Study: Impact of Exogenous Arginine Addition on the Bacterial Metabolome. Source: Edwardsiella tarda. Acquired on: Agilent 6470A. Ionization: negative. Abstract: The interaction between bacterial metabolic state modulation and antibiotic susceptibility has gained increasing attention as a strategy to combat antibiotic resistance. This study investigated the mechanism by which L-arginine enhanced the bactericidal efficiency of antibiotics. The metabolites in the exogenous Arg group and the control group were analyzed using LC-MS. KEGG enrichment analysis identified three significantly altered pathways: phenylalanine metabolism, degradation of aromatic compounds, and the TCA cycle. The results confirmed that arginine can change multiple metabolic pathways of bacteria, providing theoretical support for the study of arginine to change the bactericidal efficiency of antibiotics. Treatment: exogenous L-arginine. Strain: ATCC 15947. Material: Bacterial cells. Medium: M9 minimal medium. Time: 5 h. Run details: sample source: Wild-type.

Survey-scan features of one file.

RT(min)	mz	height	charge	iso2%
10.14	629.185	4.8e5	-	-
10.14	224.814	3.9e5	-	-
10.14	115.914	3.8e5	-	-
10.15	435.306	2.3e6	-	-
10.15	640.217	1.7e6	1	-
10.15	775.189	1.4e6	-	-
10.15	115.942	8.3e5	-	-
10.15	843.176	8.1e5	-	-
10.15	911.165	5.1e5	-	-
10.15	495.206	5.1e5	-	-
10.16	633.197	7.1e5	-	-
10.16	381.230	4.5e5	-	-
10.17	115.923	7.6e5	-	-
10.17	116.950	4.6e5	-	-
10.17	979.151	3.9e5	-	-
10.19	130.937	4.2e5	-	-
10.20	574.276	4.5e5	-	-
10.21	480.308	2.7e6	1	-
10.21	157.010	6.9e5	-	-
10.21	435.432	6.9e5	-	-
10.21	436.090	5.3e5	-	-
10.23	432.546	1.0e6	-	-
10.23	437.983	1.0e6	-	-
10.23	113.007	9.5e5	-	-
10.24	259.000	4.0e5	-	-
10.25	112.963	9.2e5	-	-
10.27	112.980	5.8e5	-	-
10.27	498.271	4.5e5	-	-
10.27	115.915	4.4e5	-	-
10.27	130.937	4.2e5	-	-
10.29	118.925	1.1e6	-	-
10.30	138.018	5.6e5	-	-
10.30	568.361	4.1e5	-	-
10.31	115.924	1.0e6	-	-
10.32	435.281	1.0e6	-	-
10.33	335.220	1.9e6	1	-
10.33	130.972	5.8e5	-	-
10.33	471.194	4.5e5	-	-
10.34	627.213	1.0e6	1	-
10.34	695.202	5.3e5	-	-
10.34	367.157	5.0e5	-	-
10.34	396.159	4.0e5	-	-
10.35	559.226	1.9e6	1	-
10.35	105.813	8.4e5	-	-
10.35	248.967	4.5e5	-	-
10.36	134.864	5.4e5	-	-
10.37	118.925	1.5e6	-	-
10.37	115.943	7.9e5	-	-
10.38	436.428	8.5e5	-	-
10.39	341.003	5.0e5	-	-
10.40	436.289	1.6e6	-	-
10.40	167.010	9.6e5	-	-
10.40	911.164	8.4e5	-	-
10.40	436.299	8.3e5	-	-
10.40	109.066	7.7e5	-	-
10.40	269.239	7.4e5	-	-
10.40	495.205	6.4e5	-	-
10.40	494.290	5.9e5	-	-
10.40	503.031	4.9e5	-	-
10.40	1029.469	4.6e5	-	-
10.40	520.227	3.9e5	-	-
10.40	437.983	2.5e6	-	-
10.40	893.494	2.2e6	1	15
10.40	109.064	2.0e6	-	-
10.40	871.512	1.6e6	1	11
10.40	708.205	1.3e6	1	-
10.40	605.418	1.3e6	1	-
10.40	961.481	1.1e6	-	-
10.40	432.563	9.1e5	-	-
10.40	535.176	8.9e5	-	-
10.40	437.965	8.9e5	-	-
10.40	641.220	7.1e5	-	-
10.40	130.915	6.8e5	-	-
10.40	438.999	5.3e5	-	-
10.40	986.559	5.0e5	-	-
10.40	116.904	4.8e5	-	-
10.40	506.324	4.4e5	-	-
10.40	844.181	4.1e5	-	-
10.41	125.810	6.7e5	-	-
10.41	224.816	3.9e5	-	-
10.42	384.161	1.3e6	-	-
10.42	713.475	6.1e5	-	-
10.42	575.170	4.6e5	-	-
10.43	355.157	2.4e6	1	-
10.43	459.194	1.6e6	1	-
10.43	527.182	1.3e6	-	-
10.43	301.238	6.7e5	-	-
10.43	434.652	6.1e5	-	-
10.43	663.157	6.1e5	-	-
10.43	962.486	4.8e5	-	-
10.43	781.461	4.6e5	-	-
10.43	385.190	4.4e5	-	-
10.43	273.016	4.1e5	-	-
10.43	731.145	4.1e5	-	-
10.43	453.178	3.9e5	-	-
10.43	849.450	3.9e5	-	-
10.44	493.209	2.1e6	1	-
10.44	435.096	1.6e6	-	-
10.44	391.208	1.4e6	1	-
10.44	118.925	1.1e6	-	-
